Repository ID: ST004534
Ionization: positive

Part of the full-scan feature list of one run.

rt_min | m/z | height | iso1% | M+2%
0.72 | 524.395 | 6.9e4 | - | -
0.72 | 538.163 | 6.3e4 | - | -
0.73 | 526.253 | 1.7e5 | - | -
0.73 | 510.318 | 1.5e5 | - | -
0.73 | 507.300 | 1.3e5 | - | -
0.73 | 528.162 | 1.0e5 | - | -
0.73 | 524.330 | 1.0e5 | - | -
0.74 | 546.352 | 4.5e5 | - | -
0.74 | 540.390 | 1.4e5 | - | -
0.74 | 516.265 | 1.3e5 | - | -
0.74 | 500.316 | 1.0e5 | - | -
0.74 | 509.168 | 8.0e4 | - | -
0.74 | 517.094 | 7.1e4 | - | -
0.74 | 523.331 | 6.1e4 | - | -
0.75 | 548.473 | 4.7e5 | - | -
0.75 | 540.448 | 2.7e5 | - | -
0.75 | 541.496 | 2.7e5 | - | -
0.75 | 542.492 | 2.6e5 | - | -
0.75 | 517.350 | 2.4e5 | - | -
0.75 | 519.403 | 2.2e5 | - | -
0.75 | 508.332 | 2.1e5 | - | -
0.75 | 517.458 | 2.1e5 | - | -
0.75 | 548.235 | 1.7e5 | - | -
0.75 | 539.284 | 1.6e5 | - | -
0.75 | 510.557 | 1.6e5 | - | -
0.75 | 529.424 | 1.2e5 | - | -
0.75 | 532.320 | 7.0e4 | - | -
0.75 | 524.270 | 7.0e4 | - | -
0.75 | 510.507 | 6.9e4 | - | -
0.76 | 523.600 | 9.7e5 | 21 | -
0.76 | 505.424 | 3.8e5 | - | -
0.76 | 534.456 | 3.2e5 | - | -
0.76 | 514.358 | 2.4e5 | - | -
0.76 | 504.209 | 2.4e5 | - | -
0.76 | 539.497 | 2.4e5 | - | -
0.76 | 547.402 | 2.3e5 | - | -
0.76 | 539.395 | 2.2e5 | - | -
0.76 | 546.308 | 1.8e5 | - | -
0.76 | 530.352 | 1.7e5 | - | -
0.76 | 515.443 | 1.7e5 | 31 | -
0.76 | 543.329 | 1.6e5 | - | -
0.76 | 535.506 | 1.4e5 | - | -
0.76 | 511.396 | 1.2e5 | - | -
0.76 | 539.200 | 1.1e5 | - | -
0.76 | 546.490 | 1.1e5 | - | -
0.76 | 546.528 | 9.9e4 | - | -
0.76 | 542.541 | 9.5e4 | - | -
0.76 | 518.495 | 9.0e4 | - | -
0.76 | 535.397 | 8.2e4 | - | -
0.76 | 513.465 | 8.1e4 | 49 | -
0.76 | 514.510 | 7.7e4 | - | -
0.76 | 504.482 | 7.3e4 | - | -
0.76 | 528.338 | 6.9e4 | - | -
0.76 | 521.125 | 6.8e4 | - | -
0.76 | 548.364 | 6.1e4 | - | -
0.78 | 539.541 | 8.3e5 | - | -
0.78 | 527.480 | 3.8e5 | 32 | -
0.78 | 520.510 | 2.5e5 | - | -
0.78 | 512.276 | 1.9e5 | - | -
0.78 | 529.154 | 1.8e5 | - | -
0.78 | 528.303 | 1.7e5 | - | -
0.78 | 526.483 | 1.6e5 | - | -
0.78 | 522.418 | 1.2e5 | - | -
0.78 | 517.495 | 1.2e5 | - | -
0.78 | 506.360 | 1.0e5 | - | -
0.78 | 508.275 | 9.8e4 | - | -
0.78 | 518.318 | 9.6e4 | - | -
0.78 | 503.298 | 8.1e4 | - | -
0.78 | 525.165 | 7.4e4 | - | -
0.78 | 505.118 | 7.1e4 | - | -
0.78 | 520.277 | 7.0e4 | - | -
0.78 | 542.807 | 6.7e4 | - | -
0.78 | 515.372 | 6.3e4 | - | -
0.78 | 534.196 | 6.0e4 | - | -
0.79 | 536.435 | 5.0e5 | - | -
0.79 | 525.288 | 3.3e5 | - | -
0.79 | 522.384 | 2.7e5 | - | -
0.79 | 520.332 | 2.6e5 | - | -
0.79 | 532.388 | 2.2e5 | - | -
0.79 | 536.505 | 1.6e5 | - | -
0.79 | 529.459 | 1.5e5 | - | -
0.79 | 514.233 | 1.5e5 | - | -
0.79 | 521.436 | 1.4e5 | - | -
0.79 | 532.515 | 1.3e5 | - | -
0.79 | 543.439 | 1.3e5 | - | -
0.79 | 529.373 | 1.3e5 | - | -
0.79 | 531.532 | 1.0e5 | - | -
0.79 | 540.885 | 1.0e5 | - | -
0.79 | 547.514 | 9.1e4 | - | -
0.79 | 508.361 | 8.9e4 | - | -
0.79 | 527.928 | 8.1e4 | - | -
0.79 | 515.179 | 7.3e4 | - | -
0.79 | 510.346 | 7.1e4 | - | -
0.79 | 523.122 | 6.1e4 | - | -
0.80 | 538.916 | 2.8e5 | - | -
0.80 | 543.473 | 2.3e5 | 25 | -
0.80 | 544.513 | 2.3e5 | - | -
0.80 | 505.891 | 2.2e5 | - | -
0.80 | 530.499 | 2.1e5 | - | -
0.80 | 547.056 | 1.4e5 | - | -
0.80 | 521.258 | 1.3e5 | - | -
0.80 | 513.180 | 9.6e4 | - | -
0.80 | 506.566 | 8.1e4 | - | -
0.80 | 536.615 | 7.9e4 | - | -
0.80 | 525.454 | 7.5e4 | - | -
0.81 | 533.885 | 1.1e6 | - | -
0.81 | 511.244 | 4.5e5 | - | -
0.81 | 501.246 | 2.6e5 | 34 | -
0.81 | 521.335 | 1.6e5 | - | -
0.81 | 537.339 | 1.4e5 | - | -
0.81 | 538.358 | 9.5e4 | - | -
0.81 | 523.246 | 8.3e4 | - | -
0.81 | 526.212 | 7.7e4 | - | -
0.81 | 518.427 | 7.3e4 | - | -
0.81 | 503.266 | 7.1e4 | - | -
0.81 | 516.322 | 7.1e4 | - | -
0.81 | 533.266 | 6.3e4 | - | -
0.81 | 532.410 | 6.2e4 | - | -
0.82 | 531.236 | 2.0e5 | - | -
0.82 | 531.888 | 1.9e5 | - | -
0.82 | 502.496 | 1.6e5 | 39 | -
0.82 | 534.420 | 1.4e5 | - | -
0.82 | 524.009 | 1.2e5 | - | -
0.82 | 504.267 | 1.2e5 | - | -
0.82 | 527.249 | 1.1e5 | - | -
0.82 | 540.330 | 9.2e4 | - | -
0.82 | 515.334 | 8.4e4 | - | -
0.82 | 526.291 | 7.1e4 | - | -
0.82 | 506.209 | 6.1e4 | - | -
0.84 | 545.456 | 5.3e5 | - | -
0.84 | 521.415 | 2.3e5 | - | -
0.84 | 525.312 | 1.3e5 | - | -
0.84 | 507.171 | 1.3e5 | - | -
0.84 | 529.268 | 1.1e5 | - | -
0.84 | 547.285 | 9.4e4 | - | -
0.84 | 524.502 | 8.4e4 | - | -
0.84 | 535.344 | 8.0e4 | - | -
0.84 | 521.309 | 7.1e4 | - | -
0.84 | 544.333 | 6.5e4 | - | -
0.84 | 539.919 | 6.0e4 | - | -
0.85 | 547.432 | 4.1e5 | - | -
0.85 | 549.560 | 1.9e5 | - | -
0.85 | 519.259 | 1.2e5 | - | -
0.85 | 521.494 | 8.2e4 | - | -
0.85 | 529.386 | 8.0e4 | - | -
0.85 | 506.388 | 6.9e4 | - | -
0.85 | 537.309 | 6.0e4 | - | -
0.88 | 561.372 | 1.3e5 | - | -
0.90 | 569.383 | 2.0e5 | - | -
0.90 | 550.448 | 1.8e5 | - | -
0.90 | 569.569 | 1.1e5 | - | -
0.90 | 589.429 | 1.0e5 | - | -
0.90 | 568.798 | 8.8e4 | - | -
0.91 | 553.384 | 2.4e5 | - | -
0.91 | 591.886 | 1.3e5 | - | -
0.91 | 563.377 | 1.1e5 | - | -
0.92 | 583.292 | 3.0e5 | - | -
0.92 | 590.427 | 2.5e5 | - | -
0.92 | 585.288 | 1.4e5 | - | -
0.92 | 588.373 | 8.9e4 | - | -
0.93 | 558.558 | 3.0e5 | - | -
0.93 | 564.576 | 1.1e5 | - | -
0.93 | 563.539 | 9.9e4 | - | -
0.93 | 553.910 | 9.5e4 | - | -
0.93 | 596.382 | 8.9e4 | - | -
0.94 | 550.628 | 4.4e5 | - | -
0.94 | 567.330 | 2.9e5 | - | -
0.94 | 558.405 | 1.7e5 | - | -
0.94 | 550.468 | 1.3e5 | - | -
0.94 | 584.546 | 1.1e5 | - | -
0.94 | 588.340 | 1.0e5 | - | -
0.94 | 580.295 | 6.4e4 | - | -
0.95 | 566.522 | 3.1e5 | - | -
0.95 | 599.502 | 2.6e5 | - | -
0.95 | 564.358 | 1.4e5 | 31 | -
0.95 | 579.438 | 1.4e5 | - | -
0.95 | 570.443 | 1.3e5 | - | -
0.95 | 575.576 | 8.7e4 | - | -
0.95 | 591.926 | 7.3e4 | - | -
0.95 | 597.519 | 6.1e4 | - | -
0.97 | 577.444 | 3.9e5 | - | -
0.97 | 578.483 | 3.1e5 | - | -
0.97 | 571.574 | 2.1e5 | - | -
0.97 | 562.488 | 1.8e5 | - | -
0.97 | 560.869 | 1.5e5 | - | -
0.97 | 595.471 | 1.1e5 | - | -
0.97 | 555.364 | 1.0e5 | - | -
0.97 | 552.485 | 9.4e4 | - | -
0.97 | 554.462 | 8.9e4 | 56 | -
0.97 | 579.495 | 7.0e4 | - | -
0.97 | 592.398 | 6.9e4 | - | -
0.98 | 551.354 | 4.1e5 | - | -
0.98 | 557.527 | 3.9e5 | - | -
0.98 | 563.574 | 2.1e5 | - | -
0.98 | 589.516 | 1.8e5 | 50 | -
0.98 | 551.894 | 1.7e5 | - | -
0.98 | 559.131 | 1.3e5 | - | -
0.98 | 585.524 | 1.2e5 | - | -
0.98 | 588.444 | 9.4e4 | - | -
0.98 | 592.532 | 7.9e4 | - | -
0.98 | 577.416 | 7.9e4 | - | -
0.98 | 583.358 | 6.6e4 | - | -
0.99 | 556.442 | 3.2e5 | - | -
0.99 | 565.601 | 2.8e5 | 29 | -
0.99 | 568.566 | 2.8e5 | - | -
0.99 | 591.432 | 1.6e5 | - | -
0.99 | 557.490 | 1.4e5 | 45 | -
0.99 | 584.296 | 1.3e5 | - | -
0.99 | 576.411 | 9.3e4 | - | -
0.99 | 559.323 | 9.3e4 | - | -
0.99 | 572.547 | 8.5e4 | - | -
0.99 | 570.529 | 8.5e4 | - | -
0.99 | 575.315 | 8.1e4 | - | -
0.99 | 584.358 | 7.9e4 | - | -
0.99 | 597.601 | 7.8e4 | - | -
0.99 | 563.204 | 7.7e4 | - | -
0.99 | 590.592 | 7.5e4 | - | -
0.99 | 577.128 | 7.2e4 | - | -
1.00 | 575.463 | 6.2e5 | - | -
1.00 | 587.465 | 4.4e5 | 42 | -
1.00 | 562.453 | 3.5e5 | - | -
1.00 | 577.370 | 3.2e5 | 37 | -
1.00 | 576.287 | 2.6e5 | - | -
1.00 | 557.439 | 2.1e5 | 33 | -
1.00 | 569.315 | 1.8e5 | - | -
1.00 | 578.447 | 1.6e5 | - | -
1.00 | 550.416 | 1.6e5 | - | -
1.00 | 590.557 | 1.4e5 | - | -
1.00 | 574.438 | 1.3e5 | - | -
1.00 | 555.174 | 1.2e5 | - | -
1.00 | 560.440 | 9.7e4 | - | -
1.00 | 555.888 | 8.4e4 | - | -
1.00 | 592.260 | 8.3e4 | - | -
1.00 | 586.565 | 6.8e4 | - | -
1.00 | 562.375 | 6.8e4 | - | -
1.00 | 559.410 | 6.6e4 | - | -
1.01 | 561.310 | 6.5e6 | - | -
1.01 | 566.569 | 2.4e6 | - | -
1.01 | 561.523 | 1.4e6 | - | -
1.01 | 573.487 | 1.2e6 | 40 | -
1.01 | 564.466 | 8.7e5 | - | -
1.01 | 553.336 | 8.1e5 | - | -
1.01 | 571.473 | 2.8e5 | - | -
1.01 | 581.543 | 2.5e5 | - | -
1.01 | 567.303 | 2.2e5 | - | -
1.01 | 574.358 | 2.2e5 | 52 | -
1.01 | 551.631 | 2.0e5 | - | -
1.01 | 591.529 | 1.8e5 | - | -
1.01 | 595.381 | 1.8e5 | - | -
1.01 | 573.524 | 1.7e5 | - | -
1.01 | 550.557 | 1.7e5 | - | -
1.01 | 562.563 | 1.6e5 | - | -
1.01 | 554.905 | 1.4e5 | - | -
1.01 | 597.486 | 1.3e5 | - | -
1.01 | 577.591 | 1.2e5 | - | -
1.01 | 594.506 | 1.1e5 | - | -
1.01 | 577.336 | 8.8e4 | - | -
1.01 | 595.604 | 8.5e4 | - | -
1.01 | 579.489 | 8.0e4 | - | -
1.05 | 647.386 | 4.3e5 | - | -
1.05 | 639.605 | 3.1e5 | - | -
1.05 | 614.840 | 2.5e5 | - | -
1.05 | 647.399 | 2.5e5 | - | -
1.05 | 627.604 | 2.3e5 | - | -
1.05 | 627.494 | 1.7e5 | - | -
1.05 | 629.243 | 1.6e5 | - | -
1.05 | 643.491 | 1.5e5 | - | -
1.06 | 615.528 | 2.9e5 | - | -
1.06 | 625.588 | 2.8e5 | - | -
1.06 | 614.181 | 2.7e5 | - | -
1.06 | 638.571 | 1.8e5 | - | -
1.06 | 617.887 | 1.8e5 | - | -
1.06 | 609.530 | 1.6e5 | - | -
1.06 | 622.805 | 1.4e5 | - | -
1.06 | 633.897 | 1.3e5 | - | -
1.06 | 641.442 | 1.3e5 | - | -
1.06 | 642.304 | 1.2e5 | - | -
1.06 | 628.407 | 1.1e5 | - | -
1.07 | 632.557 | 5.0e5 | - | -
1.07 | 621.448 | 4.2e5 | - | -
1.07 | 644.594 | 3.7e5 | - | -
1.07 | 609.571 | 3.6e5 | - | -
1.07 | 631.610 | 3.1e5 | - | -
1.07 | 605.424 | 2.4e5 | - | -
1.07 | 648.520 | 2.4e5 | - | -
1.07 | 606.371 | 2.1e5 | - | -
1.07 | 648.533 | 1.8e5 | - | -
1.07 | 641.621 | 1.8e5 | - | -
1.07 | 612.582 | 1.5e5 | - | -
1.07 | 648.839 | 1.4e5 | - | -
1.07 | 627.380 | 1.4e5 | - | -
1.07 | 601.214 | 1.3e5 | - | -
1.07 | 615.431 | 1.0e5 | - | -
1.09 | 612.358 | 3.0e5 | - | -
1.09 | 640.587 | 2.8e5 | - | -
1.09 | 611.464 | 2.4e5 | - | -
1.09 | 618.545 | 1.9e5 | - | -
1.09 | 608.633 | 1.7e5 | - | -
1.09 | 610.427 | 1.7e5 | - | -
1.09 | 640.738 | 1.5e5 | - | -
1.09 | 625.728 | 1.5e5 | - | -
1.09 | 610.472 | 1.4e5 | - | -
1.09 | 639.574 | 1.4e5 | - | -
1.09 | 606.452 | 1.4e5 | - | -
1.09 | 642.481 | 1.2e5 | - | -
1.09 | 642.055 | 9.3e4 | - | -
1.10 | 635.284 | 5.6e5 | 30 | -
1.10 | 613.340 | 2.3e5 | - | -
1.10 | 617.539 | 2.2e5 | - | -
1.10 | 620.597 | 2.1e5 | - | -
1.10 | 641.538 | 2.1e5 | - | -
1.10 | 608.524 | 2.0e5 | - | -
1.10 | 643.564 | 1.8e5 | - | -
1.10 | 622.840 | 1.8e5 | - | -
1.10 | 602.554 | 1.6e5 | - | -
1.10 | 636.554 | 1.5e5 | - | -
1.10 | 608.847 | 1.4e5 | - | -
1.10 | 626.396 | 1.2e5 | - | -
1.11 | 642.511 | 5.0e5 | - | -
1.11 | 643.604 | 4.2e5 | - | -
1.11 | 637.505 | 3.8e5 | - | -
1.11 | 621.629 | 2.0e5 | - | -
1.11 | 632.348 | 1.9e5 | - | -
1.11 | 642.567 | 1.9e5 | - | -
1.11 | 638.645 | 1.8e5 | - | -
1.11 | 603.389 | 1.4e5 | - | -
1.12 | 633.541 | 5.0e5 | - | -
1.12 | 610.538 | 3.1e5 | - | -
1.12 | 619.284 | 3.0e5 | 66 | -
1.12 | 607.325 | 2.5e5 | - | -
1.12 | 639.350 | 1.7e5 | - | -
1.12 | 630.479 | 1.7e5 | - | -
1.12 | 603.356 | 1.3e5 | - | -
1.12 | 649.612 | 1.3e5 | - | -
1.12 | 621.368 | 1.2e5 | - | -
1.12 | 646.649 | 1.2e5 | - | -
1.13 | 647.517 | 5.1e5 | - | -
1.13 | 649.563 | 3.9e5 | - | -
1.13 | 637.830 | 2.3e5 | - | -
1.13 | 616.836 | 2.2e5 | - | -
1.13 | 613.270 | 2.2e5 | - | -
1.13 | 606.404 | 1.8e5 | - | -
1.13 | 624.527 | 1.8e5 | - | -
1.13 | 648.874 | 1.5e5 | - | -
1.13 | 601.589 | 1.5e5 | - | -
1.13 | 625.547 | 1.4e5 | - | -
1.13 | 635.417 | 1.4e5 | - | -
1.13 | 634.613 | 1.3e5 | - | -
1.13 | 606.655 | 1.2e5 | - | -
1.14 | 633.578 | 4.1e5 | - | -
1.14 | 640.503 | 3.3e5 | - | -
1.14 | 627.569 | 3.2e5 | - | -
1.14 | 604.315 | 2.5e5 | - | -
1.14 | 615.884 | 2.4e5 | - | -
1.14 | 607.260 | 1.9e5 | - | -
1.14 | 641.826 | 1.9e5 | - | -
1.14 | 647.645 | 1.8e5 | - | -
1.14 | 603.604 | 1.7e5 | - | -
1.14 | 620.918 | 1.7e5 | - | -
1.14 | 613.513 | 1.5e5 | - | -
1.14 | 616.531 | 1.4e5 | - | -
1.14 | 637.392 | 1.4e5 | - | -
1.14 | 632.113 | 1.4e5 | - | -
1.14 | 639.828 | 1.3e5 | - | -
1.14 | 617.923 | 1.3e5 | - | -
1.14 | 638.505 | 1.2e5 | - | -
1.14 | 644.457 | 1.2e5 | - | -
1.16 | 644.529 | 5.6e5 | - | -
1.16 | 629.510 | 4.8e5 | 40 | -
1.16 | 637.475 | 3.6e5 | - | -
1.16 | 647.528 | 3.6e5 | - | -
1.16 | 614.876 | 2.8e5 | - | -
1.16 | 617.546 | 2.6e5 | - | -
1.16 | 621.482 | 2.3e5 | - | -
1.16 | 621.582 | 2.1e5 | 63 | -
1.16 | 611.053 | 1.9e5 | - | -
1.16 | 620.566 | 1.5e5 | - | -
1.16 | 616.139 | 1.2e5 | - | -
1.16 | 609.634 | 9.3e4 | - | -
1.17 | 611.355 | 8.3e5 | - | -
1.17 | 634.542 | 3.8e5 | - | -
1.17 | 602.388 | 1.5e5 | - | -
1.17 | 609.360 | 1.5e5 | - | -
1.17 | 613.040 | 9.9e4 | - | -
1.18 | 630.320 | 1.6e5 | - | -
1.18 | 616.220 | 1.4e5 | - | -
1.18 | 610.569 | 1.3e5 | - | -
1.18 | 635.649 | 1.2e5 | - | -
1.22 | 652.410 | 3.5e5 | - | -
1.22 | 695.571 | 2.4e5 | - | -
1.22 | 650.835 | 2.3e5 | - | -
1.22 | 697.654 | 1.8e5 | - | -
1.23 | 685.498 | 4.6e5 | - | -
1.23 | 668.619 | 3.9e5 | - | -
1.23 | 670.562 | 2.7e5 | - | -
1.23 | 672.524 | 2.1e5 | - | -
1.24 | 663.525 | 8.4e5 | - | -
1.24 | 685.512 | 5.4e5 | - | -
1.24 | 654.568 | 2.9e5 | - | -
1.24 | 652.467 | 2.0e5 | - | -
